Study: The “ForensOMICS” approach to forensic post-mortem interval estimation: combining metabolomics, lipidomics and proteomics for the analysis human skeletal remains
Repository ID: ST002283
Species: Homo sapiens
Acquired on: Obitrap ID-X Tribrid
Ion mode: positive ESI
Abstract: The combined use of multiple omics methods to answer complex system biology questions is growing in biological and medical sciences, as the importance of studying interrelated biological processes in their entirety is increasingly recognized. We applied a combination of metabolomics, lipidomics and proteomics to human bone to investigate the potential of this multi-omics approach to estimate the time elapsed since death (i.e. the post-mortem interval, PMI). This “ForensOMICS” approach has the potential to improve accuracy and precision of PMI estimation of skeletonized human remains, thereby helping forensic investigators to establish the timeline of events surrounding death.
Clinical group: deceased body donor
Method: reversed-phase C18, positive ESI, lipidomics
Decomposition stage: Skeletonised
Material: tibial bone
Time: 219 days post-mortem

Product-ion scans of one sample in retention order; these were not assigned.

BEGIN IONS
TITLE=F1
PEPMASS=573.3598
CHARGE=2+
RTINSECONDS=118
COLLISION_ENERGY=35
133.0860 28
147.3556 10
147.3661 9
173.4582 25
177.1125 11
225.1278 26
251.1435 26
329.1907 14
373.2176 17
477.2789 10
920.5588 19
1007.5947 16
1024.6211 100
1025.6255 18
END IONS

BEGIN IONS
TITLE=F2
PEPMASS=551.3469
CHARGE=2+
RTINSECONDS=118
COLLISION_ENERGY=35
105.0699 100
106.0732 3
133.0860 14
173.4611 35
177.1123 6
225.1277 5
251.1436 10
269.1538 4
329.1900 5
775.1194 3
879.1053 3
963.5704 5
980.5956 33
981.6050 3
END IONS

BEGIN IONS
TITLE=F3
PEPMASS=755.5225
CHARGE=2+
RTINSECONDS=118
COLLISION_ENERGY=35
159.0920 6
199.1809 6
227.1759 8
255.2324 5
258.1242 17
272.1763 5
300.1713 6
371.2093 18
484.2934 16
552.3562 4
569.3821 5
597.3772 20
682.4664 8
710.4614 100
END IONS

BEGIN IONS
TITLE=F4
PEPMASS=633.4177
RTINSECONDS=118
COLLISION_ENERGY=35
105.0696 18
119.1154 24
184.0575 19
281.2794 19
633.4179 100
END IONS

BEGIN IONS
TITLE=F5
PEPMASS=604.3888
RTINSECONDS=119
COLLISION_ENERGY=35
102.1037 51
117.0326 50
119.0853 48
177.1275 100
263.1648 62
362.9708 49
388.7355 57
574.7850 56
604.3969 57
END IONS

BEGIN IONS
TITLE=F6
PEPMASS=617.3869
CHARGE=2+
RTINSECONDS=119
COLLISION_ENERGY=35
133.0860 43
147.3466 9
147.3563 15
173.4552 20
173.4649 20
177.1122 14
225.1276 22
251.1436 27
329.1907 20
373.2166 12
1008.6130 28
1095.6479 11
1112.6732 100
1113.6759 24
END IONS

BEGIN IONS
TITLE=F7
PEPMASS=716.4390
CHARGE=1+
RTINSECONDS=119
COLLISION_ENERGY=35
87.0447 7
89.0604 48
105.0707 100
121.0658 20
131.0866 7
133.0870 45
147.0817 23
177.1137 18
225.1295 33
269.1562 12
373.2209 19
595.3542 26
699.4173 18
716.4459 10
END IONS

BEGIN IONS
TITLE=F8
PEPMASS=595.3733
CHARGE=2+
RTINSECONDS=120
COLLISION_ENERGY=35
131.0857 14
133.0861 48
147.3520 16
147.3611 23
173.4614 64
177.1126 18
221.1387 12
225.1280 28
251.1440 24
329.1909 21
477.2776 12
964.5839 33
1068.6461 100
1069.6473 17
END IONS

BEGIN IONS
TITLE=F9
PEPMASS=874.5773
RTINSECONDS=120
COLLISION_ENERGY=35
103.0675 3
112.8633 3
114.0027 4
116.0868 3
133.0861 6
158.0982 5
176.0017 5
227.2010 100
281.3503 5
619.8154 6
785.8472 6
END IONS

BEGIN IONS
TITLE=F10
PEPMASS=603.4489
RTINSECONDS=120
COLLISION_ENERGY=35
89.0597 100
98.9844 29
180.8208 36
306.1934 35
END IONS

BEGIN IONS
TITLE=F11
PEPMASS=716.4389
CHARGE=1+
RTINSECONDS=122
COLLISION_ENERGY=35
87.0448 7
89.0604 57
105.0707 100
121.0658 14
131.0866 7
133.0871 43
147.0817 17
177.1138 21
225.1296 32
269.1563 8
373.2208 12
595.3550 17
699.4181 14
716.4466 7
END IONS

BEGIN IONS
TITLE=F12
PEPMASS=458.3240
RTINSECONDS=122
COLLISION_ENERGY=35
85.1012 82
89.0597 93
105.0700 100
132.0446 72
249.9585 64
316.6805 59
455.2298 79
END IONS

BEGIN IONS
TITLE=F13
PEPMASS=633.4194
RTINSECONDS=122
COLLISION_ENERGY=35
81.0700 28
119.1385 27
148.1415 29
150.8310 25
162.1280 25
225.0452 32
237.0013 25
299.7338 24
373.9772 25
393.4510 25
465.5035 27
509.4372 26
566.4006 26
633.4166 100
END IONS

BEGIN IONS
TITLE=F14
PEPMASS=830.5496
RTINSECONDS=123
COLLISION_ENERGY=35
185.1287 9
199.1807 7
227.1756 9
227.2009 18
233.1651 10
253.1914 6
261.1601 12
298.2129 9
332.1976 6
514.3484 7
559.3689 7
672.4537 21
757.5431 21
785.5381 100
END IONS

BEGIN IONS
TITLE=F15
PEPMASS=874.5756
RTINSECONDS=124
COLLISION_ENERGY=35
150.8988 10
207.2645 11
212.1894 10
227.2010 100
268.0510 14
273.9190 9
284.2845 10
289.2315 10
316.2835 12
340.8876 11
366.9015 11
557.9530 13
691.0795 11
828.4991 13
END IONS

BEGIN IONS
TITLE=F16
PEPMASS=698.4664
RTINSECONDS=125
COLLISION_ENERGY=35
86.0972 10
92.8840 8
94.1078 7
97.9589 9
148.0700 9
227.2026 100
270.0634 8
283.8326 9
353.9382 10
456.5447 9
END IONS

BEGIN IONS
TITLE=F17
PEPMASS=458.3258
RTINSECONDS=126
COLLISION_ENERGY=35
81.0700 49
87.0444 62
88.0585 43
89.0597 45
105.0702 67
112.9098 48
119.1460 52
121.0651 65
133.0862 62
287.9474 40
338.1561 57
345.0209 60
440.2258 55
458.3192 100
END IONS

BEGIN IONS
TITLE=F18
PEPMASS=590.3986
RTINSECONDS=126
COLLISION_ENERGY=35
119.9522 38
261.8429 43
472.1372 51
488.7347 50
531.1476 73
572.4857 100
END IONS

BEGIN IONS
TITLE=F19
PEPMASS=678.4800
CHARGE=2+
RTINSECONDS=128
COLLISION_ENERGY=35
121.0648 7
133.0861 26
154.3619 4
165.0913 7
173.4615 41
177.1124 8
247.2062 18
291.2326 27
351.6099 4
524.8032 4
597.4362 4
661.4535 60
678.4804 100
1295.2202 5
END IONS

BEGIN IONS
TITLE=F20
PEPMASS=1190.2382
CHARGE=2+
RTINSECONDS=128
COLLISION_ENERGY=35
173.4591 100
187.1082 32
587.3515 18
618.3511 41
723.4766 18
731.4341 47
862.4739 49
913.0690 20
948.5884 27
949.0881 40
975.5603 31
1074.6277 33
1173.6949 30
1245.7347 19
END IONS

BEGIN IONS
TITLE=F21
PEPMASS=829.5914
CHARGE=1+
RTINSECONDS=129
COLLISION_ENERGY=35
120.0808 7
199.1807 8
227.1757 13
233.1652 13
261.1603 13
298.2132 10
332.1976 9
374.2453 7
513.3444 9
558.3657 7
626.4282 7
671.4511 25
756.5394 21
784.5350 100
END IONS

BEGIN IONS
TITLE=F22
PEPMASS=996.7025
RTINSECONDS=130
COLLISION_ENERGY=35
105.0701 100
109.0645 34
123.8991 28
133.0862 58
135.9135 34
145.9660 39
254.3127 42
351.8936 46
418.2154 43
516.2586 47
571.4854 44
645.2208 44
832.4029 56
END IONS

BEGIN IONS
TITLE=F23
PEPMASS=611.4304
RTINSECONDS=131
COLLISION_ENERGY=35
133.0858 61
196.0731 52
198.1392 41
591.3906 44
611.4244 100
END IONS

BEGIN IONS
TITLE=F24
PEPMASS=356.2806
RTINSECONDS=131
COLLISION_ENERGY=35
75.8850 39
93.0701 49
95.0858 40
126.0554 100
128.0709 74
227.1274 60
231.8573 46
249.8892 37
263.2379 49
END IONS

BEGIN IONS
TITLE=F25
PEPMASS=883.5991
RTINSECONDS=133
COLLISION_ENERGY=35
106.1073 11
110.1256 13
183.1454 16
300.3339 17
331.9774 25
883.5977 100
END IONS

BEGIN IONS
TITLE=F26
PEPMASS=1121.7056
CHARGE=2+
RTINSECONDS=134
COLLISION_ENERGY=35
173.4564 80
173.4659 44
275.1064 51
388.1916 80
459.2286 100
488.3205 26
572.3121 57
685.3967 50
773.4885 55
832.4656 31
886.5722 32
999.6557 24
1070.6941 30
1183.7749 34
END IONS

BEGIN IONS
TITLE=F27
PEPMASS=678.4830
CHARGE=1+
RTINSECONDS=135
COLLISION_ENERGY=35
85.1012 8
89.0599 15
92.9458 7
94.0726 6
102.0197 7
133.0862 9
291.2326 11
414.4995 7
678.4848 100
END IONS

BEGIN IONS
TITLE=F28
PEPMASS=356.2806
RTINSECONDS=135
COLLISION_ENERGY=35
76.9360 28
89.0598 33
120.0312 25
121.0650 44
146.0611 29
165.0916 29
227.1284 100
266.7395 26
297.2735 28
END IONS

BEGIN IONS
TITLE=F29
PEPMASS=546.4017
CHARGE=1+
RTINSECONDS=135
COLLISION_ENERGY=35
87.0440 15
89.0597 76
93.0699 22
121.0651 29
133.0861 100
147.0806 16
165.0913 25
177.1124 17
247.2070 29
291.2321 53
308.6699 16
335.2587 23
403.2335 58
529.3748 85
END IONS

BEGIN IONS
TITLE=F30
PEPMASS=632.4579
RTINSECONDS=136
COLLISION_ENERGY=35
89.0597 100
127.8989 33
133.0861 71
135.9453 25
143.1089 31
238.0763 28
284.3427 31
341.8521 29
375.7632 30
465.2385 28
556.3763 30
END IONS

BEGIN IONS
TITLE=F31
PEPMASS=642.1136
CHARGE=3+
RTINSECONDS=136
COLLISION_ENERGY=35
173.4554 100
173.4648 100
177.1125 85
277.2163 30
278.2213 31
279.2330 35
295.2274 78
296.2333 30
300.7559 29
310.0719 28
402.5057 29
629.2746 28
695.0745 28
953.3267 30
END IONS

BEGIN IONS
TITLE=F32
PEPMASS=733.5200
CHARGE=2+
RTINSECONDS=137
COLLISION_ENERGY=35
133.0858 3
147.3528 4
147.3632 4
147.3736 2
147.3830 2
173.4604 12
394.1780 3
717.4621 6
735.5252 100
735.6021 2
1206.1688 2
END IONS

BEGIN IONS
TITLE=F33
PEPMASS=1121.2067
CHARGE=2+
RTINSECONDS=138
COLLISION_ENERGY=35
173.4589 100
247.1115 21
275.1064 48
388.1918 51
459.2288 71
572.3131 46
685.3970 27
686.4561 21
773.4887 52
886.5732 25
999.6541 25
1058.6316 26
1070.6959 20
1242.7489 21
END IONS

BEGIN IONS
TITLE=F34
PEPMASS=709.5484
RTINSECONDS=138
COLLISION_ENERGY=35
86.0971 100
89.0604 70
133.0870 42
143.8162 24
237.2505 29
245.1883 75
257.9993 23
296.9300 27
371.1245 24
375.2227 28
397.8137 28
429.6851 27
578.4547 36
651.6577 27
END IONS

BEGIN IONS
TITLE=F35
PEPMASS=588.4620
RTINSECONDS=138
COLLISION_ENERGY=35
89.0598 100
113.9551 35
133.0859 70
153.9217 40
161.2085 40
177.1131 48
261.7594 42
263.7515 38
276.9342 40
335.1355 39
588.4641 81
END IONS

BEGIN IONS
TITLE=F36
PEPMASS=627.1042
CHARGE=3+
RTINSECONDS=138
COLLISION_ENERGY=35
173.4592 100
177.1128 19
197.2849 9
199.1257 11
221.1390 15
279.2321 10
311.2038 10
393.2307 10
493.7316 10
609.0132 10
609.4513 10
1383.4865 10
1511.9236 11
1797.3263 10
END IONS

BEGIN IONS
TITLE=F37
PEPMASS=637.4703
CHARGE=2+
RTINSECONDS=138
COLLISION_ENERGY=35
133.0858 19
147.3490 21
147.3594 44
147.3695 21
147.3780 19
173.4602 100
285.2167 18
327.2282 21
361.2884 13
478.0685 15
501.8757 18
611.4409 19
639.4337 73
841.0196 14
END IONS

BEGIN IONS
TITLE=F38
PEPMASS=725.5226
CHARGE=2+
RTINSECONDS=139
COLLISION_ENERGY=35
133.0860 54
173.4593 100
177.1125 13
196.3755 7
241.2648 11
255.2325 13
296.2368 8
297.5718 7
413.8302 7
463.0607 8
503.6782 8
813.4337 9
1170.8616 10
1409.3662 7
END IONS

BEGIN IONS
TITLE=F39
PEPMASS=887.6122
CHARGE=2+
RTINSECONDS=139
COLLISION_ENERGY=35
143.1646 13
173.4547 38
173.4639 100
177.1115 14
221.1380 12
232.8883 14
403.8482 14
445.7594 14
551.9108 16
574.1851 14
742.5811 17
824.5581 14
1448.1929 17
1476.9753 17
END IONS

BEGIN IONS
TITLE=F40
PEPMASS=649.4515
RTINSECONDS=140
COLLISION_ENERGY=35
122.9867 5
125.0969 5
227.2010 16
418.4440 5
453.0038 5
546.5402 5
649.4503 100
END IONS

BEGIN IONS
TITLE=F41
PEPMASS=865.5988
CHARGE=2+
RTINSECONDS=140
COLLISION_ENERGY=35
147.3331 17
147.3423 15
147.3523 33
147.3616 35
147.3727 20
173.4596 100
177.1128 28
309.1914 19
403.6190 17
493.2778 18
505.2108 14
516.2795 15
584.7764 14
621.4993 15
END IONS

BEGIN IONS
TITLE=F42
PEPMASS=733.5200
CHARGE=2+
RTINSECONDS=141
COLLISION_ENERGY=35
127.3329 3
133.0862 2
148.5862 2
151.6000 2
173.4579 48
173.4673 9
192.5443 3
252.5291 3
269.5423 3
309.8065 3
653.6331 3
735.5257 100
1276.0071 3
1375.8948 3
END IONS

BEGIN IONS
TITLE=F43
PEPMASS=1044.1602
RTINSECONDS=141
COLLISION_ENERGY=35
127.1195 48
201.1231 58
245.1586 90
275.1064 84
276.7067 62
381.4576 74
388.1917 100
434.1358 62
510.3152 67
520.0789 69
623.6469 71
946.5339 66
959.9667 73
END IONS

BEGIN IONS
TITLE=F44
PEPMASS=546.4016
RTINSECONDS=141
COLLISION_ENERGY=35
89.0598 91
108.0422 53
133.0856 100
165.0910 88
206.7639 58
411.0374 59
433.8807 55
END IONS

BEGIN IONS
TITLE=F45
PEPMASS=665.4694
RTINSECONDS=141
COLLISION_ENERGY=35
89.0597 100
133.0862 72
173.1527 32
177.1123 49
241.8964 32
246.0697 31
540.9435 31
550.1318 31
END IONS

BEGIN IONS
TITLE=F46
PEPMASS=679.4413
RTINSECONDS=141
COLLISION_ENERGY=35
124.9997 12
134.0974 11
227.2013 16
229.7768 13
298.0531 12
383.0825 12
585.7085 14
679.4416 100
END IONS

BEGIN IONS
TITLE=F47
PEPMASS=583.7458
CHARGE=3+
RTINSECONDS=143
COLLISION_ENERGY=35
142.5358 5
173.4606 100
177.1123 16
231.8684 6
370.8612 6
664.0177 7
678.6125 7
946.3146 6
1092.8956 8
END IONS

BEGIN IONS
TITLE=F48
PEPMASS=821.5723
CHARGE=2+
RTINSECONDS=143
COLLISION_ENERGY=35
173.4584 100
173.4676 22
177.1125 56
221.1388 25
252.2898 12
314.2953 12
314.3138 13
378.7322 14
466.3825 12
709.4001 12
813.5577 19
980.3170 14
1137.7173 14
1327.5337 14
END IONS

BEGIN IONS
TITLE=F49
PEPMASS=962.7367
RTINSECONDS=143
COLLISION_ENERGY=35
99.9825 47
108.9769 45
127.0096 55
173.1539 78
180.1165 57
213.1785 59
253.2252 74
367.6782 87
444.0193 81
536.7888 100
END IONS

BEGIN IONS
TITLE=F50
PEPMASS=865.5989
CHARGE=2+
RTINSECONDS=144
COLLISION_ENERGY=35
147.3398 29
147.3495 29
147.3592 65
147.3691 20
147.3787 21
173.4574 100
173.4663 26
177.1124 54
181.9179 22
221.1390 36
424.1513 19
511.6164 20
1283.5773 20
1690.2185 21
END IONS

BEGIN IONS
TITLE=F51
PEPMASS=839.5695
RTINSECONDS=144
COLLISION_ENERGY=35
118.1006 5
140.0807 6
142.0591 7
143.0586 6
208.9680 7
268.3019 7
357.0928 8
389.3573 8
397.8868 7
409.1492 9
425.1421 8
839.5696 100
END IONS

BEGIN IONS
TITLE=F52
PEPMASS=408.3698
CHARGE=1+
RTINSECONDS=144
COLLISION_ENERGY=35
75.9978 4
81.0987 3
95.9698 4
98.0047 4
132.0445 11
132.0806 13
142.0648 4
155.1477 3
160.0758 100
172.0757 4
252.2683 6
268.2825 5
282.7627 4
334.0523 4
END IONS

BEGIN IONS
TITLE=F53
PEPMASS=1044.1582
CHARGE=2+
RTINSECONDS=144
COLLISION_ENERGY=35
157.6830 23
173.4556 77
173.4649 100
180.9640 22
210.7466 22
265.5065 25
307.9139 28
361.3495 25
390.1203 24
410.3437 27
471.0748 24
566.7849 22
646.9675 26
1930.8531 28
END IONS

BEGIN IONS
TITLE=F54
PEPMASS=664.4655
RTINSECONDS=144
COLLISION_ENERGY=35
89.0597 20
121.0651 8
133.0862 19
159.0067 8
227.2009 19
233.1899 14
277.2173 13
440.2094 11
495.2682 8
496.2717 14
601.3882 8
608.3960 16
647.4390 21
664.4677 100
END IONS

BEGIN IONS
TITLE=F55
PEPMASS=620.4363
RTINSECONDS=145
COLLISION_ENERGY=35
89.0599 22
101.0452 7
133.0862 16
227.2012 18
233.1907 12
277.2169 6
378.0674 6
471.7004 6
502.1850 7
511.7166 6
554.9438 7
561.1956 21
603.4088 18
620.4434 100
END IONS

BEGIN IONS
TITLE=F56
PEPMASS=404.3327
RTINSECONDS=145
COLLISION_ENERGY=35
70.0595 3
209.1200 8
222.1283 8
237.1974 3
265.3241 3
345.3278 8
404.3328 100
END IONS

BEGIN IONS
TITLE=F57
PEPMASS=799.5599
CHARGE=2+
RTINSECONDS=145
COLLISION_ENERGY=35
133.0861 100
147.3479 10
147.3584 20
173.4572 32
177.1124 45
199.1258 16
221.1389 21
309.1913 9
313.3109 15
353.2177 11
357.3375 13
791.5484 10
799.5577 40
1048.6486 10
END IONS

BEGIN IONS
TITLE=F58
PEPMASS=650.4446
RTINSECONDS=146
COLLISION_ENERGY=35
86.0964 18
103.9423 9
125.8643 10
184.0736 100
216.2412 12
252.2885 11
257.1907 10
300.8622 10
373.0697 11
496.8878 11
527.8611 11
577.6074 10
650.4517 88
END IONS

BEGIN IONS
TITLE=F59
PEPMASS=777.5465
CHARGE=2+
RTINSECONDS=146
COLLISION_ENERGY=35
131.0702 13
133.0860 100
134.0894 15
147.3524 17
147.3630 18
173.4576 38
177.1124 45
199.1255 16
221.1386 26
313.3106 15
357.3374 16
769.5311 14
770.0352 22
1185.8518 13
END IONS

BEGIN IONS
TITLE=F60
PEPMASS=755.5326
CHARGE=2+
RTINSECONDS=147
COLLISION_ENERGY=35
133.0860 100
134.0893 14
173.4548 22
173.4644 43
177.1124 54
199.1258 11
221.1389 24
265.1647 11
353.2174 10
357.3369 13
747.5203 16
1185.8547 12
1229.8762 13
1273.8970 10
END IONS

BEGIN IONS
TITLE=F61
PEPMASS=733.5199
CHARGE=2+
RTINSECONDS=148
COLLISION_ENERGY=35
133.0860 100
173.4582 91
177.1122 33
199.1264 8
221.1389 33
255.7587 6
265.1654 11
283.1746 9
293.0432 8
309.1911 8
313.3098 10
370.7218 6
1009.7472 9
1156.2794 7
END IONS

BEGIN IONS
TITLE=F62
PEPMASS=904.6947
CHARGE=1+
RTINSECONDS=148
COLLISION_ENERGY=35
119.1375 46
122.1325 36
133.0859 100
143.0537 44
146.8100 44
181.0485 54
261.9395 52
265.9203 55
320.3885 53
326.2271 52
502.8151 64
546.7877 61
555.7056 55
842.1756 58
END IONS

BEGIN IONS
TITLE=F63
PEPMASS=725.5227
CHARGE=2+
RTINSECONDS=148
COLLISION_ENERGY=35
133.0859 41
173.4534 18
173.4626 100
177.1126 19
185.2245 8
221.1398 10
221.6398 8
222.6477 9
266.2773 8
353.0046 9
717.5112 15
718.0132 11
872.5393 9
917.5746 9
END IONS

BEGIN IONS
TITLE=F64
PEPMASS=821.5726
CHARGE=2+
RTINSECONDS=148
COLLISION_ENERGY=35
172.4069 9
173.4596 100
177.1124 21
181.2417 7
198.0492 7
200.1830 8
249.1650 7
559.0577 9
750.5084 9
1231.6104 10
1283.5892 11
1315.5902 9
1445.3530 11
1554.3713 10
END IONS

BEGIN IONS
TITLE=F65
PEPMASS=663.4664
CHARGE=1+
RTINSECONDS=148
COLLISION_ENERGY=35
97.1241 4
131.1563 4
207.9499 4
248.1145 4
318.0138 4
327.0785 9
383.1416 11
429.9893 4
433.8051 4
439.2050 15
495.2676 22
551.3295 13
607.3936 18
663.4666 100
END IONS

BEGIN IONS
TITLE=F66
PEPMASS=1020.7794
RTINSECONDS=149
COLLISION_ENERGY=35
160.8633 29
173.1540 100
231.1969 40
265.9601 34
500.5193 38
526.0970 44
565.8505 35
821.4684 39
838.3844 41
955.6351 38
END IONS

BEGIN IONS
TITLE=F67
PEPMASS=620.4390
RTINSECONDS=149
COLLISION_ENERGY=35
89.0597 11
125.8592 5
133.0861 13
178.0233 4
189.1278 4
227.2008 7
233.1898 5
277.2165 10
518.5200 4
544.4915 7
561.1972 8
575.4208 5
603.4099 8
620.4433 100
END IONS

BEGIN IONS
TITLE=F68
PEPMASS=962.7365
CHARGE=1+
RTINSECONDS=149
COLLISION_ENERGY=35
112.1447 20
130.9428 21
159.9931 25
173.1540 100
214.2079 27
249.2033 28
307.2106 31
329.8536 27
751.7161 43
919.0834 35
END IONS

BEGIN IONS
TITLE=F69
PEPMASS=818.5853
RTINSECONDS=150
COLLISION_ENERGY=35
89.0599 63
90.0198 43
110.0447 53
134.0534 75
297.7747 79
359.0717 78
407.9633 81
567.9272 100
736.2035 83
END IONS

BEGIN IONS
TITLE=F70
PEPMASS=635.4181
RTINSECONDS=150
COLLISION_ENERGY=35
95.0852 15
114.0074 14
216.0564 17
285.1279 14
291.1877 13
635.4188 100
END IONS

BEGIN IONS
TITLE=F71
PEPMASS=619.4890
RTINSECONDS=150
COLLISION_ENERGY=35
112.9587 13
116.9891 13
119.9174 13
145.8878 15
195.9843 13
276.2624 16
301.2180 19
385.3629 13
500.4829 13
543.4904 69
569.5041 21
582.8752 13
619.4911 100
END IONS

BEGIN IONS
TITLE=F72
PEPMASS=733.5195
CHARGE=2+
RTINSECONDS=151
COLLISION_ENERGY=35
133.0860 69
173.4603 100
177.1129 16
216.3532 8
221.1383 11
280.7344 8
298.5477 8
341.2816 8
364.4103 9
635.9106 9
733.5291 10
858.4244 8
1115.8391 9
1243.5105 8
END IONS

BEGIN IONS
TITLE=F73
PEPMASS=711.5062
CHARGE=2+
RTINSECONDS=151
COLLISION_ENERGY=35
131.0706 11
133.0861 100
134.0897 17
173.4576 48
177.1125 42
178.1157 11
199.6281 11
221.1389 24
309.1915 14
357.3383 11
703.9949 13
713.0127 11
713.4442 14
1230.8792 13
END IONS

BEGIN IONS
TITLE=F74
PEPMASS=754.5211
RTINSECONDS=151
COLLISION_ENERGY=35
87.0441 90
89.0598 100
98.9091 31
99.9257 26
105.0100 32
133.0859 57
144.8108 42
148.9529 48
159.9658 54
194.1223 44
309.1716 53
441.7535 51
END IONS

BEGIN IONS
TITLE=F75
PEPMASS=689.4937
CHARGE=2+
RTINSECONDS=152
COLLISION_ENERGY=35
133.0860 100
134.0894 19
173.4572 77
173.4663 21
177.1125 37
178.1152 12
221.1389 19
800.5030 9
918.5827 9
1156.2976 10
1186.8524 13
1218.5109 9
1228.7988 11
1230.8748 12
END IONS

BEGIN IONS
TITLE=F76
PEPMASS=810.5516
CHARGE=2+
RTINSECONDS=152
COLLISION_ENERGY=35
147.3430 9
147.3519 12
147.3628 17
147.3716 10
173.4604 45
179.1708 6
192.1197 6
223.3649 6
227.2010 100
504.5621 7
683.3920 6
810.5496 21
1222.8467 6
1376.8677 8
END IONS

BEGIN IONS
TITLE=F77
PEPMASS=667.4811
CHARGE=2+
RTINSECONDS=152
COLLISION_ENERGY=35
133.0860 100
134.0896 15
173.4562 48
173.4660 25
177.1124 45
199.1253 11
221.1387 29
573.4525 13
623.4344 25
659.9705 12
669.4209 23
857.5286 11
1098.8065 11
1142.8130 12
END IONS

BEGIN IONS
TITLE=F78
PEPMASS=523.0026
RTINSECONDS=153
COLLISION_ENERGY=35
81.0001 27
89.0597 32
104.1072 38
162.0063 26
175.8452 27
184.0736 100
END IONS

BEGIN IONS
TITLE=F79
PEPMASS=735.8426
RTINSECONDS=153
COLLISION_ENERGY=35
89.0596 100
100.0945 38
103.1237 43
121.0935 50
133.0858 85
154.8629 64
198.1361 63
270.2948 60
276.2702 64
290.0180 64
311.8152 67
491.8514 84
END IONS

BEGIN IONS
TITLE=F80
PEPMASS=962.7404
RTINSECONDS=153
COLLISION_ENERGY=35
189.0318 82
249.0933 75
259.9700 74
361.0918 85
518.1292 87
745.6613 93
934.9445 100
END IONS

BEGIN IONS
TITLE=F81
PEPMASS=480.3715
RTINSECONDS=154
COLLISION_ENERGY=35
89.0598 100
102.8959 31
104.1069 44
133.0861 55
239.1492 72
339.2903 41
409.9961 32
END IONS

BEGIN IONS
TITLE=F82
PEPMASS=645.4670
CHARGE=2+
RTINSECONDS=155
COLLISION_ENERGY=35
117.0911 17
133.0860 100
173.4560 27
173.4655 22
177.1123 55
199.1257 15
221.1389 28
313.3106 15
353.2184 11
357.3381 16
524.8298 11
636.9534 11
964.7168 15
1008.7465 13
END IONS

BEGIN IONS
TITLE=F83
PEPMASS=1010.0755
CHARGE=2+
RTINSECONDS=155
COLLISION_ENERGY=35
157.3498 6
167.4486 5
173.4579 100
173.4677 16
186.0765 10
189.3190 6
193.6344 6
204.0871 15
252.1539 6
256.1628 6
495.0362 7
508.4014 10
694.1708 9
861.8823 7
END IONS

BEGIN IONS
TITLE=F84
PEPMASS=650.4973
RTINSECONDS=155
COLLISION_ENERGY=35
81.0697 9
83.0661 9
89.0597 9
100.1122 19
114.1280 15
128.1435 11
184.0736 23
265.2801 9
307.2632 9
330.3949 10
437.2791 10
437.4501 10
521.2458 9
650.5022 100
END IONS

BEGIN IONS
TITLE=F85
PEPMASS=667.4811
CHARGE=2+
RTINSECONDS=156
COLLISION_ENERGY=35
133.0860 100
173.4543 24
173.4642 58
177.1125 43
199.1256 18
221.1387 27
229.6519 15
313.3110 14
353.2191 11
357.3361 15
659.4716 15
667.4830 13
872.5487 18
1008.7325 13
END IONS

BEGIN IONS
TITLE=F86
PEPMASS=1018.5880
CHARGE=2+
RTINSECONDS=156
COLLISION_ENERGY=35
169.2947 17
173.4561 100
173.4656 66
186.0763 46
204.0872 75
216.4732 18
227.5827 17
354.7745 19
504.8035 19
508.4001 26
550.9141 17
806.5643 30
949.6107 23
1096.6917 22
END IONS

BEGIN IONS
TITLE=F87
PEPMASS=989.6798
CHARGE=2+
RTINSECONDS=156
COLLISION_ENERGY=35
173.4539 21
173.4631 100
196.0784 17
309.8795 19
312.1917 18
344.7518 20
436.6951 21
499.4701 19
527.0151 19
561.2697 17
653.6580 19
859.5579 18
918.6584 19
1913.9792 20
END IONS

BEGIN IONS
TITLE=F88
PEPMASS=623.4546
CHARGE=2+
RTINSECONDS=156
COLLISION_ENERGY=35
117.0911 12
133.0861 100
147.3565 15
147.3665 9
173.4553 15
173.4650 18
177.1124 52
199.1258 14
221.1388 38
283.1759 9
313.3104 14
623.4495 9
740.4647 9
767.4648 9
END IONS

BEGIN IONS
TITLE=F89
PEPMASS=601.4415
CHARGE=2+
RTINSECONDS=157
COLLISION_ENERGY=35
117.0911 9
133.0860 100
134.0895 16
173.4622 64
177.1124 39
199.1257 12
199.6276 8
221.1389 28
221.6403 8
265.1657 8
723.4428 8
724.4456 10
1009.7437 8
1201.0063 8
END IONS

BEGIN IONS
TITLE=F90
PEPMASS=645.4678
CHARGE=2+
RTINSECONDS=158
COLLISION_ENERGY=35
117.0913 8
133.0861 100
173.4534 16
173.4629 92
177.1125 39
199.1256 12
221.1390 21
243.1517 8
309.1912 10
313.3098 7
828.5143 11
1008.7442 10
1052.7739 8
1053.7684 8
END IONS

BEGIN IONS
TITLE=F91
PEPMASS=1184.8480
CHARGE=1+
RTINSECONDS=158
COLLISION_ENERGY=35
113.8428 23
113.9870 24
133.0861 100
155.9716 31
159.1030 31
178.1154 30
222.1439 33
224.0925 35
224.1572 34
323.3019 34
514.7083 39
919.7461 40
990.0003 38
END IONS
